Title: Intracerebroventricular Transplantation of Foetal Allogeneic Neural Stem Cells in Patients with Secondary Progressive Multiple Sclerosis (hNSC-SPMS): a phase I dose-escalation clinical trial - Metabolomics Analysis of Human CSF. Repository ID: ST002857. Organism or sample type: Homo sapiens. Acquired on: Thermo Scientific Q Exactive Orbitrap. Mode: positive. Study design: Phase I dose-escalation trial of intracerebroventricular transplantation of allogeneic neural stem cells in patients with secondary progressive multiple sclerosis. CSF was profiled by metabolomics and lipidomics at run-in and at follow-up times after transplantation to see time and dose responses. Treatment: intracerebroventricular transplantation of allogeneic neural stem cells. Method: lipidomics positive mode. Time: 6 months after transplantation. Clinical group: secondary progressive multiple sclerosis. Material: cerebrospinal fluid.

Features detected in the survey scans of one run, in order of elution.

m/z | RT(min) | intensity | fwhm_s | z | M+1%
179.0479 | 3.45 | 2.0e4 | 42 | - | -
239.0758 | 3.47 | 3.3e4 | 33 | - | -
239.1009 | 3.47 | 2.8e4 | 42 | - | -
203.0628 | 3.47 | 2.7e4 | 46 | - | -
706.2105 | 3.47 | 1.6e4 | 7 | - | -
483.2722 | 3.49 | 7.9e4 | 95 | - | -
382.1708 | 3.49 | 3.9e4 | 70 | - | -
300.0795 | 3.49 | 1.7e4 | 46 | - | -
660.6143 | 3.52 | 1.2e5 | 16 | 1 | 49
685.6362 | 3.52 | 2.7e4 | 21 | 1 | 59
441.1899 | 3.52 | 1.8e4 | 48 | - | -
496.3404 | 3.52 | 1.7e4 | 25 | - | -
423.1775 | 3.52 | 1.7e4 | 7 | - | -
665.5699 | 3.52 | 1.6e4 | 12 | - | -
727.6819 | 3.54 | 7.1e4 | 20 | 1 | 56
546.9560 | 3.54 | 7.0e4 | 51 | - | -
433.0049 | 3.54 | 6.3e4 | 63 | - | -
464.9529 | 3.54 | 5.9e4 | 50 | - | -
612.9849 | 3.54 | 3.9e4 | 53 | - | -
597.0111 | 3.54 | 3.5e4 | 47 | - | -
316.9205 | 3.54 | 2.8e4 | 46 | - | -
694.9878 | 3.54 | 2.6e4 | 48 | - | -
297.2426 | 3.54 | 1.7e4 | 77 | - | -
373.0800 | 3.54 | 1.4e4 | 10 | - | -
284.9725 | 3.56 | 1.7e5 | 99 | - | -
530.9821 | 3.56 | 8.1e4 | 53 | - | -
515.0082 | 3.56 | 7.1e4 | 44 | - | -
218.9434 | 3.56 | 3.6e4 | 42 | - | -
710.9620 | 3.56 | 2.2e4 | 52 | - | -
679.0138 | 3.56 | 2.1e4 | 29 | - | -
260.9281 | 3.56 | 1.7e4 | 33 | - | -
279.2320 | 3.56 | 1.5e4 | 16 | - | -
363.1568 | 3.58 | 4.1e4 | 60 | - | -
674.6301 | 3.58 | 4.0e4 | 17 | 1 | 49
156.0422 | 3.58 | 2.3e4 | 23 | - | -
768.7078 | 3.60 | 6.1e4 | 7 | - | -
699.6502 | 3.60 | 2.9e4 | 16 | - | -
351.0016 | 3.60 | 2.2e4 | 46 | - | -
202.0676 | 3.60 | 1.9e4 | 23 | - | -
381.1674 | 3.63 | 1.6e5 | 83 | - | -
782.7230 | 3.63 | 5.2e4 | 7 | - | -
804.7112 | 3.63 | 4.9e4 | 14 | 1 | 70
820.7382 | 3.63 | 3.2e4 | 5 | - | -
776.9910 | 3.63 | 1.9e4 | 30 | - | -
657.6050 | 3.63 | 1.6e4 | 9 | - | -
416.0368 | 3.63 | 1.6e4 | 38 | - | -
792.9648 | 3.63 | 1.4e4 | 26 | - | -
441.2250 | 3.65 | 1.7e5 | 100 | 1 | 27
769.6742 | 3.65 | 1.3e5 | 17 | 1 | 67
489.2252 | 3.65 | 1.1e5 | 68 | 1 | 31
796.7388 | 3.65 | 9.5e4 | 7 | 1 | 49
423.2143 | 3.65 | 8.9e4 | 95 | 1 | 28
448.9787 | 3.65 | 8.0e4 | 53 | - | -
202.9694 | 3.65 | 5.6e4 | 52 | - | -
366.9757 | 3.65 | 3.9e4 | 35 | - | -
628.9588 | 3.65 | 3.3e4 | 52 | - | -
964.7391 | 3.65 | 2.9e4 | 10 | 1 | 79
453.2250 | 3.65 | 2.3e4 | 85 | - | -
551.5034 | 3.65 | 1.7e4 | 17 | - | -
144.1020 | 3.65 | 1.4e4 | 59 | - | -
198.2047 | 3.67 | 1.0e5 | 96 | - | -
300.9465 | 3.67 | 8.6e4 | 51 | - | -
810.7546 | 3.67 | 6.9e4 | 8 | 1 | 58
562.9297 | 3.67 | 4.2e4 | 44 | - | -
382.9497 | 3.67 | 3.1e4 | 48 | - | -
848.7703 | 3.67 | 2.6e4 | 5 | - | -
501.0867 | 3.67 | 1.8e4 | 26 | - | -
311.3139 | 3.67 | 1.7e4 | 48 | - | -
610.1845 | 3.67 | 1.5e4 | 13 | - | -
302.9444 | 3.67 | 1.4e4 | 13 | - | -
858.9947 | 3.67 | 1.3e4 | 9 | - | -
671.2440 | 3.67 | 1.3e4 | 12 | - | -
824.7699 | 3.69 | 1.0e5 | 5 | 1 | 53
902.8168 | 3.69 | 5.7e4 | 8 | - | -
850.7860 | 3.69 | 4.2e4 | 5 | - | -
876.8005 | 3.69 | 3.6e4 | 7 | - | -
170.1734 | 3.69 | 2.6e4 | 90 | - | -
522.1376 | 3.69 | 1.3e4 | 13 | - | -
968.7701 | 3.71 | 5.5e4 | 7 | 1 | 63
838.7859 | 3.71 | 3.3e4 | 10 | - | -
493.2588 | 3.71 | 2.5e4 | 73 | - | -
496.4210 | 3.71 | 1.8e4 | 73 | - | -
394.3466 | 3.71 | 1.5e4 | 33 | - | -
310.3106 | 3.73 | 7.2e4 | 103 | - | -
852.8007 | 3.73 | 3.4e4 | 10 | 1 | 73
480.9267 | 3.73 | 3.0e4 | 42 | - | -
556.4424 | 3.73 | 1.5e4 | 7 | - | -
540.4472 | 3.73 | 1.3e4 | 10 | - | -
752.4005 | 3.73 | 1.3e4 | 21 | - | -
373.0802 | 3.73 | 1.1e4 | 12 | - | -
436.2337 | 3.76 | 1.3e5 | 85 | - | -
285.2982 | 3.76 | 1.3e5 | 87 | - | -
880.8323 | 3.76 | 2.7e4 | 9 | - | -
531.2725 | 3.76 | 2.5e4 | 87 | - | -
473.2899 | 3.76 | 2.1e4 | 80 | - | -
523.1883 | 3.76 | 1.3e4 | 31 | - | -
660.3532 | 3.78 | 5.2e4 | 81 | - | -
321.3154 | 3.78 | 4.9e4 | 93 | - | -
184.1698 | 3.78 | 3.3e4 | 103 | - | -
559.4940 | 3.78 | 2.6e4 | 68 | - | -
